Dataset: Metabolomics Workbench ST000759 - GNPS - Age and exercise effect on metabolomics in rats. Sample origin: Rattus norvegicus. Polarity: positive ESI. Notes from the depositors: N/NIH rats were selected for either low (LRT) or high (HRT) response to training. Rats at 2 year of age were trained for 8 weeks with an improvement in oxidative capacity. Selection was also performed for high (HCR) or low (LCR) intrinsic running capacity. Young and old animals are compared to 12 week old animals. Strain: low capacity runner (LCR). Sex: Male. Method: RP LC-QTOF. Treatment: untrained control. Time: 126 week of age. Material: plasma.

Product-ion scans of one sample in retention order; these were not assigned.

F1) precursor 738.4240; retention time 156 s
+++, > 40 %: m/z 738.4188
++, 10–40 %: m/z 102.1289 637.3007
+, ≤ 10 %: m/z 60.0833 100.1128 101.1139 102.0913 581.2383 659.2876

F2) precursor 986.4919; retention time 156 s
+++, > 40 %: m/z 637.3015 682.3564 986.4913
++, 10–40 %: m/z 581.2440 654.3293 659.2834 675.2546 676.2579
+, ≤ 10 %: m/z 660.2806 677.2683

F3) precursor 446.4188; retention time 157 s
+++, > 40 %: m/z 446.4195
++, 10–40 %: m/z 100.1135
+, ≤ 10 %: m/z 83.0876 297.2753 363.1682 405.3236

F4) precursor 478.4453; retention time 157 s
+++, > 40 %: m/z 88.1135 478.4449
+, ≤ 10 %: m/z 88.0777 418.1776

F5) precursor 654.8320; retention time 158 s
+++, > 40 %: m/z 581.2391 637.3008 638.3069
++, 10–40 %: m/z 525.1770 582.2430
+, ≤ 10 %: m/z 337.0222 393.0839 469.1152 526.1796 654.8299

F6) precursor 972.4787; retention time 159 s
+++, > 40 %: m/z 637.3010
++, 10–40 %: m/z 581.2393 654.3285 972.4742
+, ≤ 10 %: m/z 525.1773 638.3076

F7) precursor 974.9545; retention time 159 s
+++, > 40 %: m/z 637.3015 659.2825 974.9518
++, 10–40 %: m/z 581.2375 654.3285
+, ≤ 10 %: m/z 638.3073 639.3075 640.3126 655.3293 966.4382

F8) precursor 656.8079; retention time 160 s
+++, > 40 %: m/z 637.3031 639.3091
++, 10–40 %: m/z 581.2388 583.2455 654.3316 656.8046
+, ≤ 10 %: m/z 525.1725 527.1849 582.2445 640.3099

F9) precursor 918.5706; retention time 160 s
+++, > 40 %: m/z 637.3015 918.5736
++, 10–40 %: m/z 581.2371
+, ≤ 10 %: m/z 282.2788 525.1736 531.2617 600.3098

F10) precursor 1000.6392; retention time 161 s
+++, > 40 %: m/z 347.3143 364.3413 1000.6359
++, 10–40 %: m/z 151.0966
+, ≤ 10 %: m/z 133.0853 364.2224 637.2999 654.3276 659.2811 682.3649

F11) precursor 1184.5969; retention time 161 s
+++, > 40 %: m/z 531.2723 1184.5939
++, 10–40 %: m/z 637.3036
+, ≤ 10 %: m/z 119.0855 307.1161 397.1996 411.1786 548.2986 581.2419 654.3311

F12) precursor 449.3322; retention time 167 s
+++, > 40 %: m/z 59.0629 449.3385
+, ≤ 10 %: m/z 102.1262 366.1689

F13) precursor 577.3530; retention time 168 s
+++, > 40 %: m/z 532.2753
++, 10–40 %: m/z 119.0858
+, ≤ 10 %: m/z 120.0892 133.0648 263.1283 264.1307 397.1979 398.2028 412.1854 531.2729

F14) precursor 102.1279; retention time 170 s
+++, > 40 %: m/z 60.0482 102.1298
++, 10–40 %: m/z 60.0842
+, ≤ 10 %: m/z 57.0730 58.0680 74.1009

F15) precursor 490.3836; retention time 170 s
+++, > 40 %: m/z 100.1133 490.3857
++, 10–40 %: m/z 447.2766
+, ≤ 10 %: m/z 83.0859 88.1131 378.0818 391.2785 429.2629 455.3227 455.3679

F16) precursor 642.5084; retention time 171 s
+++, > 40 %: m/z 642.5170
++, 10–40 %: m/z 560.3666 625.4905
+, ≤ 10 %: m/z 88.1132 102.1263 133.0871 479.2651 501.2926 522.3823 625.2627

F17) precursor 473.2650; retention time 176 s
+++, > 40 %: m/z 473.2617
++, 10–40 %: m/z 59.0630 88.1143 413.2633
+, ≤ 10 %: m/z 181.0785 207.1286 305.1426 413.0231 417.2505 456.1883

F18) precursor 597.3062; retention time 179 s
+++, > 40 %: m/z 537.2816 597.3139
++, 10–40 %: m/z 219.1749 403.2042 455.1395
+, ≤ 10 %: m/z 269.1346 404.3550 537.1202 537.2145 580.3835

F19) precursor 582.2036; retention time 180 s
+++, > 40 %: m/z 582.2084
++, 10–40 %: m/z 371.1018
+, ≤ 10 %: m/z 88.1142 219.1786 355.0710 481.2130 524.3747 564.4346

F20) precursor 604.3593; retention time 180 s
+++, > 40 %: m/z 604.3557
++, 10–40 %: m/z 74.0987 531.2736 587.3245
+, ≤ 10 %: m/z 88.1136 119.0851 435.1755 487.2794 546.3518 587.4141

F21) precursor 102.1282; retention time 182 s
+++, > 40 %: m/z 60.0472 102.1284
++, 10–40 %: m/z 60.0837
+, ≤ 10 %: m/z 57.0725 58.0675 74.0981 84.0839

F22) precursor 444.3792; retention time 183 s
+++, > 40 %: m/z 324.2296 444.3780
++, 10–40 %: m/z 59.0633 310.2125 323.2235 384.2518
+, ≤ 10 %: m/z 100.1128 309.2089 384.2685 427.3051

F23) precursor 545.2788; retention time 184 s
+++, > 40 %: m/z 435.1669 545.2802
++, 10–40 %: m/z 183.0390 229.0009 379.1014 485.2752
+, ≤ 10 %: m/z 133.1008 165.0340 381.2747 397.1906

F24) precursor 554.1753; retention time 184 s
+++, > 40 %: m/z 355.0668 371.0983
++, 10–40 %: m/z 223.0619 266.9978 281.0508 420.1804 537.1535 554.1727
+, ≤ 10 %: m/z 207.0312 419.1837

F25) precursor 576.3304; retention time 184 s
+++, > 40 %: m/z 531.2714 576.3282
++, 10–40 %: m/z 119.0853 397.2007
+, ≤ 10 %: m/z 133.0649 235.1512 243.1012 263.1279 307.1156 411.1767

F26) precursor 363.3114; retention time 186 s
+++, > 40 %: m/z 328.2924 346.3032
++, 10–40 %: m/z 254.2550
+, ≤ 10 %: m/z 57.0724 71.0879 83.0860 95.0858 253.2515 272.2649 327.2883

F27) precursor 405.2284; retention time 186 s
+++, > 40 %: m/z 405.2283
+, ≤ 10 %: m/z 59.0605 149.0210 322.2211 327.2889 345.2124 345.2979 347.2249 364.2817 387.3277

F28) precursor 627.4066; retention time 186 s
+++, > 40 %: m/z 219.1729
+, ≤ 10 %: m/z 59.0634 283.1167 434.3869 454.8021 567.1855 569.2563 609.3051 610.3842 610.4041

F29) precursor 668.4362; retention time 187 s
+++, > 40 %: m/z 309.2088 323.2243 324.2286 608.4982
++, 10–40 %: m/z 310.2130
+, ≤ 10 %: m/z 383.2449 384.2478 607.5031 650.5032

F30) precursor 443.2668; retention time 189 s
+++, > 40 %: m/z 323.2257
++, 10–40 %: m/z 309.2095 383.2461 443.2631
+, ≤ 10 %: m/z 341.2353

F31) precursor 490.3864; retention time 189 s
+++, > 40 %: m/z 100.1130 490.3852
+, ≤ 10 %: m/z 83.0882 309.2431 310.2538 313.2733 391.2798 430.3585 455.3266 473.2693

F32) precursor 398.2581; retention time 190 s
+++, > 40 %: m/z 338.2003
++, 10–40 %: m/z 336.1827 381.2510 381.2728 381.3658 398.2625
+, ≤ 10 %: m/z 88.1139 339.2018 362.3492 363.3196

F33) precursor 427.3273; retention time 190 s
+++, > 40 %: m/z 307.2487
++, 10–40 %: m/z 82.9458 175.0445 367.2745 367.3008 371.1971
+, ≤ 10 %: m/z 215.0819 308.2426 325.2576 368.2843

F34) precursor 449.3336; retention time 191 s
+++, > 40 %: m/z 59.0632 367.2815 389.2590 449.3369
+, ≤ 10 %: m/z 104.9931 243.0199 315.2265 393.0722 431.3158 432.3420

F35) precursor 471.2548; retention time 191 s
+++, > 40 %: m/z 471.2541
++, 10–40 %: m/z 328.2924 436.2907 454.3008
+, ≤ 10 %: m/z 323.2213 327.0721 327.2879 411.3111 413.2618 454.2119

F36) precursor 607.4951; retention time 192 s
+++, > 40 %: m/z 323.2246 607.4960
+, ≤ 10 %: m/z 301.1457 341.2348 367.2785 392.2666 520.2835 547.2253 547.2462 563.2556

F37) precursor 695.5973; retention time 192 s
+++, > 40 %: m/z 351.3071
++, 10–40 %: m/z 695.5990
+, ≤ 10 %: m/z 350.3038 580.5292 580.5501

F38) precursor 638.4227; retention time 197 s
+++, > 40 %: m/z 638.4241
++, 10–40 %: m/z 59.0632
+, ≤ 10 %: m/z 353.1916 354.1909 526.2186 582.2432 582.2815 621.3083

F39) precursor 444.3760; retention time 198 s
+++, > 40 %: m/z 59.0630 444.3793
++, 10–40 %: m/z 324.2311
+, ≤ 10 %: m/z 185.1167 310.2100 315.1816 323.2244 399.2535 427.2989 427.3194

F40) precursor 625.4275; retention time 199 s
+++, > 40 %: m/z 625.4285
++, 10–40 %: m/z 565.2491
+, ≤ 10 %: m/z 219.1779 335.1774 453.1190 503.1811 505.1800 509.1781 521.2084 565.3029

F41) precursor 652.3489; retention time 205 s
+++, > 40 %: m/z 652.3490
++, 10–40 %: m/z 88.1124
+, ≤ 10 %: m/z 262.1324 413.2614 414.2718 590.2335

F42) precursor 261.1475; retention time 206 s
+++, > 40 %: m/z 98.9762 160.0411
++, 10–40 %: m/z 99.9790 140.0002 141.0064 158.9970 159.0319 200.0569 201.0593 219.1246

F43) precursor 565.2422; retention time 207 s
+++, > 40 %: m/z 565.2475
++, 10–40 %: m/z 223.0498 279.1163 509.1775 509.1937
+, ≤ 10 %: m/z 215.1500 335.1740 397.0527 453.1129 504.9574

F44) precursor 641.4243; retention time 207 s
+++, > 40 %: m/z 219.1730 641.4333
++, 10–40 %: m/z 447.3845 448.3815
+, ≤ 10 %: m/z 286.3070 413.2596 519.1859 581.2405 624.4138 624.4372

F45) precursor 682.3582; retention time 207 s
+++, > 40 %: m/z 682.3678
++, 10–40 %: m/z 531.2866 637.3324 665.3414
+, ≤ 10 %: m/z 119.0846 237.1666 531.2599 608.2506 646.2374 665.4630

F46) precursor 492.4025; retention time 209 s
+++, > 40 %: m/z 102.1291 492.4027
+, ≤ 10 %: m/z 60.0848 100.1154 101.1148 251.0455 307.1067 363.1710 419.2372 475.2942

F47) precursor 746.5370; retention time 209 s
+++, > 40 %: m/z 746.5355
++, 10–40 %: m/z 177.0901 356.3509
+, ≤ 10 %: m/z 133.0632 133.0849 356.2877 413.2659 547.2892 547.3148 729.3337

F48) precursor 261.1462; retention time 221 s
+++, > 40 %: m/z 98.9764 140.0006 141.0434 160.0369
++, 10–40 %: m/z 83.0028 99.9820 141.0075 158.9959 159.0328 202.1407

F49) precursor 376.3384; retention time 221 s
+++, > 40 %: m/z 341.3026 359.3167
++, 10–40 %: m/z 267.2685
+, ≤ 10 %: m/z 57.0734 81.0704 85.1029 123.1166 156.1392 256.9676 285.2783

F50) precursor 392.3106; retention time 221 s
+++, > 40 %: m/z 149.0231 150.0263
++, 10–40 %: m/z 167.0332
+, ≤ 10 %: m/z 57.0726 71.0869 113.1320 168.0370 262.1517 279.1598 280.1618

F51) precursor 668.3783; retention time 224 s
+++, > 40 %: m/z 651.3539
++, 10–40 %: m/z 595.2917 668.3804
+, ≤ 10 %: m/z 353.1872 539.2309

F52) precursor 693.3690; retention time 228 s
+++, > 40 %: m/z 358.3068
+, ≤ 10 %: m/z 358.3571 358.4041 413.2630 414.2578 426.3054 573.2703 633.2098 633.3393 633.3625

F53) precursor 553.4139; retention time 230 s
+++, > 40 %: m/z 553.4160
+, ≤ 10 %: m/z 59.0626 321.0928 413.2687 489.4702 493.2381 493.2633 493.3444 517.4570 518.4552

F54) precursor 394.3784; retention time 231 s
+++, > 40 %: m/z 59.0633 149.0230 150.0247 151.0286 152.0304 394.3764
++, 10–40 %: m/z 169.0352 195.1201 377.3159 377.3310

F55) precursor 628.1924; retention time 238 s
+++, > 40 %: m/z 355.0683 371.1000 628.1908
++, 10–40 %: m/z 223.0628 266.9976 281.0504 341.0174 429.0833 445.1183
+, ≤ 10 %: m/z 593.1545

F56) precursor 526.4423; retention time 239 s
+++, > 40 %: m/z 88.1134 526.4379
+, ≤ 10 %: m/z 133.0860 136.0467 327.2032 341.0206 341.1836 413.2678 508.3699 509.4091

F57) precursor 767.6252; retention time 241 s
+++, > 40 %: m/z 483.3520 767.6331
++, 10–40 %: m/z 750.6063
+, ≤ 10 %: m/z 59.0522 117.0918 175.1329 233.1752 291.2172 349.2592 407.3037

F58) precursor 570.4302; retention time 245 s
+++, > 40 %: m/z 177.0901 570.4333
++, 10–40 %: m/z 371.2077
+, ≤ 10 %: m/z 133.0654 489.4714 517.4718 535.4558 535.4882 553.4756 553.5015

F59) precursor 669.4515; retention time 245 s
+++, > 40 %: m/z 219.1743
++, 10–40 %: m/z 279.0938 596.3683 652.3726
+, ≤ 10 %: m/z 59.0647 279.1897 413.2657 540.3006 609.3640 652.4117

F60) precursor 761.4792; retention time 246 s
+++, > 40 %: m/z 219.1734 761.4794
++, 10–40 %: m/z 744.4507
+, ≤ 10 %: m/z 179.1057 203.1411 632.3274 688.3908
